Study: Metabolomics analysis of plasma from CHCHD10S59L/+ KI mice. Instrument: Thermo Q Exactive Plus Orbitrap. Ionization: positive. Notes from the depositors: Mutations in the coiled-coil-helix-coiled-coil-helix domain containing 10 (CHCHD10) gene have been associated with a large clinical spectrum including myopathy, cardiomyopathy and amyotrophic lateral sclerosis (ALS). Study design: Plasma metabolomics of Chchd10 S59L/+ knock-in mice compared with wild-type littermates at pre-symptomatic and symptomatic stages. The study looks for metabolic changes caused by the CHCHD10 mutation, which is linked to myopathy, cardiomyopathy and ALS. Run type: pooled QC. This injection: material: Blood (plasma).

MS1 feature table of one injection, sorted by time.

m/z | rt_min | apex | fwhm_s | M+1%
169.978 | 1.58 | 1.2e6 | 3 | -
223.989 | 1.58 | 5.6e5 | 15 | -
256.155 | 1.58 | 5.6e5 | 8 | -
160.097 | 1.59 | 2.0e6 | 6 | -
118.087 | 1.59 | 3.0e6 | 86 | -
243.171 | 1.59 | 4.0e5 | 11 | -
184.097 | 1.60 | 2.3e6 | 8 | -
202.108 | 1.60 | 2.1e6 | 6 | 10
261.124 | 1.60 | 1.1e6 | 11 | 23
281.197 | 1.60 | 5.6e5 | 11 | -
146.118 | 1.60 | 1.5e6 | 9 | -
181.061 | 1.60 | 6.9e5 | 3 | -
259.170 | 1.61 | 6.6e5 | 5 | -
356.292 | 1.61 | 2.4e6 | 6 | 22
301.213 | 1.61 | 2.0e6 | 9 | 20
260.150 | 1.61 | 9.8e5 | 5 | -
384.287 | 1.61 | 8.6e5 | 4 | -
129.091 | 1.61 | 5.1e5 | 10 | -
238.144 | 1.61 | 4.8e5 | 11 | -
184.134 | 1.61 | 2.3e6 | 12 | -
294.207 | 1.61 | 2.2e6 | 5 | -
224.084 | 1.61 | 1.9e6 | 20 | -
313.240 | 1.61 | 1.3e6 | 5 | -
97.040 | 1.61 | 7.4e5 | 9 | -
232.155 | 1.61 | 5.1e5 | 5 | -
224.129 | 1.62 | 1.9e6 | 5 | -
301.177 | 1.62 | 1.9e6 | 7 | -
322.202 | 1.62 | 1.7e6 | 4 | -
313.213 | 1.62 | 1.7e6 | 9 | 19
372.287 | 1.62 | 1.3e6 | 3 | 19
292.192 | 1.62 | 8.8e5 | 5 | -
343.224 | 1.62 | 8.6e5 | 13 | -
386.302 | 1.62 | 8.4e5 | 3 | -
226.081 | 1.62 | 7.9e5 | 10 | -
340.213 | 1.62 | 6.4e5 | 8 | -
468.345 | 1.62 | 4.9e5 | 4 | -
83.050 | 1.62 | 4.7e5 | 6 | -
374.209 | 1.62 | 4.5e5 | 5 | -
409.190 | 1.62 | 4.0e5 | 7 | -
478.365 | 1.62 | 2.7e6 | 10 | 34
306.207 | 1.62 | 1.8e6 | 18 | -
397.271 | 1.62 | 1.5e6 | 3 | -
337.213 | 1.62 | 1.2e6 | 6 | 28
215.176 | 1.62 | 1.2e6 | 7 | -
310.202 | 1.62 | 1.0e6 | 3 | -
299.234 | 1.62 | 1.0e6 | 4 | -
161.096 | 1.62 | 1.0e6 | 4 | -
194.118 | 1.62 | 8.3e5 | 43 | -
285.218 | 1.62 | 7.3e5 | 6 | -
239.140 | 1.62 | 7.2e5 | 5 | -
283.202 | 1.62 | 7.2e5 | 7 | -
179.107 | 1.62 | 6.7e5 | 6 | -
315.229 | 1.62 | 6.4e5 | 7 | -
349.177 | 1.62 | 6.1e5 | 4 | -
237.160 | 1.62 | 5.9e5 | 10 | -
255.171 | 1.62 | 5.9e5 | 7 | -
251.150 | 1.62 | 5.7e5 | 5 | -
289.181 | 1.62 | 5.7e5 | 11 | -
295.109 | 1.62 | 5.5e5 | 10 | -
333.149 | 1.62 | 5.5e5 | 5 | -
138.128 | 1.62 | 5.1e5 | 11 | -
369.287 | 1.62 | 4.8e5 | 2 | -
492.345 | 1.62 | 4.2e5 | 9 | -
402.298 | 1.62 | 4.1e5 | 3 | -
275.165 | 1.62 | 3.9e5 | 4 | -
225.113 | 1.63 | 1.0e6 | 4 | -
267.135 | 1.63 | 9.0e5 | 4 | -
207.102 | 1.63 | 8.4e5 | 4 | -
149.101 | 1.63 | 7.9e5 | 26 | -
189.091 | 1.63 | 6.8e5 | 4 | -
311.198 | 1.63 | 5.9e5 | 8 | -
371.255 | 1.63 | 4.8e5 | 7 | -
338.245 | 1.63 | 4.7e5 | 6 | -
230.151 | 1.63 | 4.0e5 | 3 | -
127.051 | 1.63 | 1.6e6 | 3 | -
147.064 | 1.63 | 1.1e6 | 11 | -
167.071 | 1.63 | 9.7e5 | 8 | -
174.055 | 1.63 | 9.6e5 | 10 | -
240.160 | 1.63 | 9.1e5 | 5 | -
270.171 | 1.63 | 7.8e5 | 5 | -
156.139 | 1.63 | 6.0e5 | 13 | -
120.045 | 1.63 | 5.8e5 | 3 | -
359.255 | 1.63 | 5.3e5 | 10 | -
170.082 | 1.63 | 5.3e5 | 7 | -
219.077 | 1.63 | 5.1e5 | 6 | -
224.092 | 1.64 | 4.4e5 | 5 | -
137.046 | 1.64 | 2.2e6 | 9 | -
151.116 | 1.64 | 9.3e5 | 25 | -
225.087 | 1.64 | 7.0e5 | 6 | -
136.076 | 1.64 | 6.0e5 | 7 | -
365.172 | 1.64 | 4.9e5 | 5 | -
182.082 | 1.64 | 4.3e5 | 6 | -
151.006 | 1.65 | 2.2e6 | 6 | -
120.012 | 1.65 | 7.5e5 | 6 | -
223.027 | 1.65 | 5.5e5 | 6 | -
130.066 | 1.65 | 5.1e5 | 8 | -
245.060 | 1.65 | 4.2e5 | 7 | -
335.197 | 1.65 | 2.0e6 | 7 | 25
254.103 | 1.65 | 5.0e5 | 4 | -
358.243 | 1.65 | 2.0e6 | 8 | -
251.078 | 1.65 | 8.0e5 | 9 | -
267.181 | 1.65 | 4.9e5 | 9 | -
258.134 | 1.65 | 3.9e5 | 7 | -
321.218 | 1.66 | 1.0e6 | 10 | -
464.350 | 1.66 | 6.5e5 | 11 | -
132.045 | 1.66 | 5.7e5 | 8 | -
381.213 | 1.66 | 4.9e5 | 9 | -
209.139 | 1.66 | 5.5e5 | 8 | -
135.081 | 1.67 | 2.0e6 | 10 | 13
96.009 | 1.67 | 4.3e5 | 5 | -
202.163 | 1.67 | 3.9e5 | 10 | -
247.108 | 1.67 | 1.6e6 | 8 | -
158.060 | 1.67 | 6.4e5 | 8 | -
166.123 | 1.67 | 4.7e5 | 9 | -
175.087 | 1.68 | 2.7e6 | 9 | -
298.098 | 1.68 | 1.7e6 | 8 | 16
192.069 | 1.68 | 1.0e6 | 4 | -
136.062 | 1.68 | 9.8e5 | 9 | -
252.160 | 1.68 | 6.7e5 | 7 | -
147.081 | 1.68 | 6.2e5 | 5 | -
239.103 | 1.68 | 4.7e5 | 6 | -
144.066 | 1.68 | 2.7e6 | 7 | 7
245.077 | 1.68 | 1.5e6 | 6 | -
436.162 | 1.68 | 1.2e6 | 8 | -
263.122 | 1.68 | 8.8e5 | 3 | -
175.076 | 1.68 | 7.2e5 | 3 | -
147.056 | 1.68 | 6.3e5 | 11 | -
240.124 | 1.68 | 4.6e5 | 12 | -
287.161 | 1.69 | 6.4e5 | 6 | -
223.145 | 1.69 | 5.3e5 | 10 | -
193.086 | 1.69 | 5.1e5 | 5 | -
210.113 | 1.69 | 2.2e6 | 5 | 13
162.055 | 1.69 | 5.6e5 | 10 | -
375.179 | 1.69 | 5.2e5 | 13 | -
199.144 | 1.69 | 4.7e5 | 10 | -
228.124 | 1.69 | 2.9e6 | 5 | 16
188.074 | 1.69 | 9.7e5 | 6 | -
208.065 | 1.69 | 8.4e5 | 3 | -
147.077 | 1.69 | 5.0e5 | 5 | -
129.066 | 1.70 | 8.3e5 | 5 | -
124.053 | 1.70 | 4.9e5 | 5 | -
204.124 | 1.70 | 1.2e6 | 5 | -
225.160 | 1.70 | 7.9e5 | 11 | -
176.038 | 1.70 | 7.0e5 | 4 | -
114.055 | 1.71 | 1.2e6 | 4 | -
351.192 | 1.71 | 7.6e5 | 5 | -
130.050 | 1.71 | 5.8e5 | 5 | -
102.056 | 1.71 | 5.4e5 | 10 | -
211.097 | 1.71 | 3.9e5 | 5 | -
355.224 | 1.71 | 2.6e6 | 7 | 19
76.040 | 1.71 | 2.0e6 | 3 | -
132.066 | 1.71 | 5.9e5 | 7 | -
194.048 | 1.71 | 5.8e5 | 4 | -
199.181 | 1.72 | 1.1e6 | 8 | 18
165.091 | 1.72 | 6.3e5 | 6 | -
218.139 | 1.72 | 1.4e6 | 7 | 15
214.108 | 1.73 | 4.0e5 | 11 | -
187.145 | 1.73 | 2.2e6 | 8 | 13
151.076 | 1.73 | 1.3e6 | 7 | -
242.187 | 1.73 | 5.1e5 | 5 | -
121.065 | 1.73 | 5.1e5 | 8 | -
225.124 | 1.73 | 4.7e5 | 5 | -
447.094 | 1.73 | 4.1e5 | 10 | -
296.259 | 1.73 | 2.7e6 | 2 | 21
485.291 | 1.73 | 7.9e5 | 2 | 30
138.092 | 1.73 | 6.4e5 | 8 | -
298.275 | 1.73 | 4.7e5 | 2 | -
265.253 | 1.73 | 4.5e5 | 1 | -
123.081 | 1.74 | 1.8e6 | 6 | 8
168.102 | 1.75 | 1.6e6 | 7 | 10
116.046 | 1.76 | 2.5e6 | 7 | -
253.165 | 1.76 | 5.9e5 | 7 | -
259.108 | 1.77 | 2.2e6 | 5 | 17
151.097 | 1.77 | 2.1e6 | 6 | -
157.086 | 1.77 | 1.8e6 | 7 | 9
214.083 | 1.77 | 3.9e5 | 5 | -
216.124 | 1.77 | 4.2e5 | 11 | -
153.041 | 1.78 | 2.0e6 | 7 | 6
202.108 | 1.78 | 4.3e5 | 3 | -
273.181 | 1.79 | 4.1e5 | 4 | -
273.145 | 1.81 | 1.6e6 | 5 | 18
279.135 | 1.81 | 7.1e5 | 4 | 23
140.107 | 1.81 | 4.5e5 | 15 | -
247.093 | 1.81 | 4.8e5 | 6 | -
162.076 | 1.82 | 1.6e6 | 5 | 8
126.055 | 1.82 | 5.4e5 | 4 | -
183.077 | 1.82 | 4.9e5 | 7 | -
269.096 | 1.82 | 4.7e5 | 6 | 22
266.114 | 1.82 | 1.2e6 | 4 | -
223.053 | 1.83 | 9.2e5 | 4 | 17
150.128 | 1.84 | 5.0e5 | 25 | -
185.165 | 1.86 | 4.2e5 | 10 | -
332.332 | 1.86 | 6.6e5 | 8 | -
62.038 | 1.87 | 5.2e5 | 1 | -
89.060 | 1.88 | 7.6e5 | 6 | -
140.054 | 1.88 | 5.8e5 | 5 | 12
93.045 | 1.88 | 5.6e5 | 5 | -
759.516 | 1.88 | 5.5e5 | 5 | 63
133.086 | 1.89 | 6.8e5 | 6 | -
61.035 | 1.89 | 5.3e5 | 2 | -
402.133 | 1.90 | 5.9e5 | 11 | 24
268.176 | 1.91 | 5.6e5 | 7 | 18
286.177 | 1.91 | 6.1e5 | 9 | -
220.097 | 1.92 | 2.1e6 | 6 | 14
102.067 | 1.92 | 1.4e6 | 6 | -
62.038 | 1.92 | 1.2e6 | 6 | -
320.138 | 1.92 | 5.8e5 | 9 | -
230.139 | 1.92 | 5.1e5 | 5 | -
311.234 | 1.93 | 7.3e5 | 3 | -
304.301 | 1.94 | 2.5e6 | 4 | 23
485.291 | 1.94 | 6.1e5 | 2 | -
113.035 | 1.94 | 4.4e5 | 6 | -
173.067 | 1.94 | 1.3e6 | 8 | 7
361.232 | 1.94 | 5.6e5 | 2 | 25
130.062 | 1.94 | 8.3e5 | 7 | -
61.036 | 1.95 | 1.2e6 | 4 | -
61.046 | 1.95 | 9.2e5 | 1 | -
471.269 | 1.95 | 8.4e5 | 5 | 30
259.166 | 1.96 | 9.7e5 | 4 | 16
172.097 | 1.96 | 2.8e6 | 4 | 9
448.052 | 1.97 | 2.1e6 | 15 | -
711.073 | 1.97 | 1.8e6 | 15 | 17
715.067 | 1.97 | 1.8e6 | 15 | 14
497.061 | 1.97 | 1.6e6 | 14 | -
417.258 | 1.97 | 9.8e5 | 3 | 27
503.052 | 1.97 | 7.0e5 | 14 | -
415.243 | 1.97 | 4.0e5 | 6 | -
170.039 | 1.98 | 5.8e5 | 6 | -
220.089 | 1.99 | 8.2e5 | 5 | -
255.098 | 1.99 | 4.4e5 | 8 | -
444.058 | 1.99 | 2.9e6 | 17 | -
713.070 | 1.99 | 2.1e6 | 16 | 19
342.045 | 1.99 | 1.3e6 | 15 | -
391.055 | 1.99 | 1.2e6 | 13 | -
442.061 | 1.99 | 1.1e6 | 13 | -
393.052 | 1.99 | 9.7e5 | 17 | -
287.045 | 1.99 | 9.2e5 | 17 | -
377.227 | 1.99 | 7.9e5 | 8 | 27
283.051 | 1.99 | 7.4e5 | 15 | -
336.054 | 2.00 | 2.0e6 | 15 | -
499.058 | 2.00 | 2.0e6 | 13 | -
177.044 | 2.00 | 1.8e6 | 15 | -
179.041 | 2.00 | 1.5e6 | 15 | -
501.055 | 2.00 | 1.4e6 | 17 | -
285.048 | 2.00 | 1.2e6 | 15 | -
717.064 | 2.00 | 9.4e5 | 12 | -
709.076 | 2.00 | 9.3e5 | 12 | -
450.049 | 2.00 | 8.0e5 | 15 | -
181.038 | 2.00 | 4.9e5 | 15 | -
389.058 | 2.00 | 4.4e5 | 12 | -
719.061 | 2.00 | 4.2e5 | 11 | -
403.243 | 2.00 | 4.6e5 | 3 | 29
347.216 | 2.01 | 6.0e5 | 5 | -
378.165 | 2.02 | 1.1e6 | 3 | 28
145.050 | 2.02 | 6.6e5 | 5 | -
395.049 | 2.02 | 5.9e5 | 14 | -
495.064 | 2.02 | 5.7e5 | 15 | -
141.041 | 2.02 | 4.0e5 | 6 | -
85.029 | 2.02 | 7.6e5 | 6 | -
212.113 | 2.02 | 5.7e5 | 5 | -
97.029 | 2.02 | 5.1e5 | 6 | -
368.426 | 2.02 | 7.0e5 | 5 | 35
280.264 | 2.03 | 3.1e6 | 1 | 19
256.264 | 2.03 | 2.7e6 | 2 | 20
142.123 | 2.03 | 2.7e6 | 1 | 8
124.113 | 2.03 | 2.4e6 | 1 | -
311.234 | 2.03 | 2.3e6 | 1 | 21
485.291 | 2.03 | 2.1e6 | 1 | 29
337.261 | 2.03 | 1.7e6 | 1 | -
188.129 | 2.03 | 1.5e6 | 3 | -
298.275 | 2.03 | 1.2e6 | 1 | -
125.097 | 2.03 | 1.1e6 | 1 | -
284.296 | 2.03 | 9.6e5 | 1 | -
294.244 | 2.03 | 9.5e5 | 1 | -
338.343 | 2.03 | 8.9e5 | 1 | -
279.233 | 2.03 | 8.8e5 | 1 | -
104.108 | 2.03 | 8.3e5 | 1 | -
310.239 | 2.03 | 8.1e5 | 1 | -
369.353 | 2.03 | 7.9e5 | 1 | -
153.091 | 2.03 | 7.8e5 | 1 | -
502.317 | 2.03 | 7.8e5 | 2 | -
107.086 | 2.03 | 7.7e5 | 1 | -
135.081 | 2.03 | 6.9e5 | 1 | -
308.223 | 2.03 | 6.9e5 | 2 | -
226.181 | 2.03 | 5.6e5 | 1 | -
263.238 | 2.03 | 5.6e5 | 1 | -
117.070 | 2.03 | 4.9e5 | 8 | -
210.161 | 2.03 | 4.7e5 | 2 | -
160.134 | 2.03 | 3.9e5 | 2 | -
292.228 | 2.03 | 3.9e5 | 2 | -
146.060 | 2.03 | 3.9e5 | 1 | -
417.222 | 2.03 | 1.9e6 | 7 | 28
389.227 | 2.03 | 6.0e5 | 6 | -
500.306 | 2.04 | 2.3e6 | 2 | 27
482.295 | 2.04 | 2.1e6 | 2 | 35
517.332 | 2.04 | 1.1e6 | 2 | 31
393.241 | 2.04 | 8.3e5 | 2 | 31
434.268 | 2.04 | 8.0e5 | 2 | 35
391.206 | 2.04 | 7.7e5 | 8 | -
309.112 | 2.04 | 5.1e5 | 2 | -
410.268 | 2.04 | 1.5e6 | 2 | 24
209.056 | 2.05 | 2.4e6 | 4 | 9
245.077 | 2.05 | 2.3e6 | 4 | 9
236.092 | 2.05 | 1.0e6 | 6 | -
179.046 | 2.05 | 7.0e5 | 3 | -
246.134 | 2.05 | 5.1e5 | 5 | -
127.039 | 2.05 | 5.0e5 | 6 | -
258.171 | 2.05 | 4.4e5 | 2 | -
198.132 | 2.05 | 1.2e6 | 7 | -
121.029 | 2.05 | 5.8e5 | 2 | -
270.120 | 2.05 | 5.2e5 | 5 | -
301.119 | 2.05 | 5.1e5 | 4 | -
111.081 | 2.05 | 4.2e5 | 9 | -
136.112 | 2.06 | 2.2e6 | 10 | 12
285.084 | 2.06 | 1.8e6 | 3 | 10
118.066 | 2.06 | 1.5e6 | 10 | -
430.225 | 2.06 | 1.2e6 | 8 | -
126.128 | 2.06 | 1.2e6 | 7 | -
431.099 | 2.06 | 8.9e5 | 3 | 32
231.171 | 2.06 | 8.4e5 | 4 | -
438.298 | 2.06 | 6.8e5 | 4 | 29
253.094 | 2.06 | 6.6e5 | 5 | -
245.150 | 2.06 | 5.6e5 | 3 | -
136.015 | 2.06 | 5.5e5 | 3 | -
204.124 | 2.06 | 4.1e5 | 8 | -
162.092 | 2.06 | 3.9e5 | 6 | -
531.311 | 2.06 | 2.4e6 | 3 | 27
180.102 | 2.06 | 2.2e6 | 9 | 14
264.040 | 2.06 | 2.1e6 | 3 | -
172.147 | 2.06 | 1.1e6 | 6 | -
236.084 | 2.06 | 5.1e5 | 5 | -
216.087 | 2.06 | 5.0e5 | 3 | -
268.176 | 2.06 | 5.0e5 | 3 | -
431.238 | 2.06 | 3.1e6 | 9 | -
119.086 | 2.06 | 1.8e6 | 8 | -
221.035 | 2.06 | 8.1e5 | 3 | -
177.092 | 2.06 | 7.9e5 | 7 | -
199.181 | 2.07 | 2.8e6 | 5 | 17
399.371 | 2.07 | 2.7e6 | 6 | -
212.129 | 2.07 | 7.9e5 | 6 | -
306.122 | 2.07 | 7.7e5 | 5 | -
357.240 | 2.07 | 7.5e5 | 5 | -
272.161 | 2.07 | 6.6e5 | 6 | -
67.055 | 2.07 | 5.9e5 | 9 | -
85.102 | 2.07 | 4.1e5 | 13 | -
296.259 | 2.08 | 1.9e6 | 2 | -
311.234 | 2.08 | 1.6e6 | 1 | 18
339.229 | 2.08 | 1.4e6 | 10 | 19
173.118 | 2.08 | 8.7e5 | 13 | -
240.171 | 2.08 | 7.9e5 | 6 | -
341.245 | 2.08 | 7.6e5 | 3 | -
152.107 | 2.08 | 7.5e5 | 9 | -
370.308 | 2.08 | 5.5e5 | 1 | -
327.229 | 2.08 | 4.7e5 | 4 | -
143.082 | 2.08 | 4.5e5 | 4 | -
510.464 | 2.08 | 3.9e5 | 1 | -
155.107 | 2.08 | 3.0e6 | 13 | -
215.153 | 2.08 | 9.2e5 | 7 | -
432.241 | 2.08 | 8.7e5 | 7 | -
163.076 | 2.08 | 6.5e5 | 10 | -
227.176 | 2.08 | 5.4e5 | 7 | -
284.208 | 2.09 | 1.4e6 | 8 | 14
88.076 | 2.09 | 1.3e6 | 58 | -
427.304 | 2.09 | 8.2e5 | 6 | -
279.138 | 2.09 | 6.2e5 | 5 | -
151.062 | 2.09 | 4.6e5 | 1 | -
443.235 | 2.09 | 1.4e6 | 9 | 31
418.385 | 2.09 | 6.4e5 | 6 | -
321.218 | 2.09 | 5.2e5 | 9 | -
304.105 | 2.09 | 4.2e5 | 6 | -
259.130 | 2.10 | 2.3e6 | 5 | 12
400.374 | 2.10 | 6.7e5 | 5 | -
265.101 | 2.10 | 5.7e5 | 11 | -
423.432 | 2.10 | 4.8e5 | 6 | -
126.022 | 2.10 | 4.3e5 | 10 | -
133.086 | 2.10 | 1.1e6 | 8 | -
323.234 | 2.10 | 7.6e5 | 23 | -
187.225 | 2.10 | 4.8e5 | 9 | -
417.381 | 2.10 | 2.7e6 | 6 | -
173.137 | 2.10 | 8.5e5 | 12 | -
89.060 | 2.11 | 5.6e5 | 8 | -
515.316 | 2.11 | 4.3e5 | 6 | -
142.087 | 2.11 | 4.0e5 | 8 | -
336.229 | 2.11 | 1.5e6 | 7 | -
462.269 | 2.12 | 1.7e6 | 7 | -
368.275 | 2.12 | 8.6e5 | 6 | -
129.066 | 2.12 | 7.3e5 | 6 | -
151.097 | 2.12 | 4.8e5 | 10 | -
353.256 | 2.12 | 4.6e5 | 6 | -
160.097 | 2.12 | 1.2e6 | 9 | -
482.287 | 2.12 | 5.4e5 | 7 | -
110.105 | 2.12 | 5.2e5 | 8 | -
177.113 | 2.12 | 5.0e5 | 8 | -
168.066 | 2.13 | 7.2e5 | 9 | -
225.160 | 2.13 | 6.6e5 | 21 | -
147.085 | 2.13 | 4.8e5 | 58 | -
254.148 | 2.14 | 4.3e5 | 6 | -
516.363 | 2.14 | 1.0e6 | 13 | 35
463.272 | 2.14 | 6.6e5 | 6 | -
390.222 | 2.14 | 4.8e5 | 7 | -
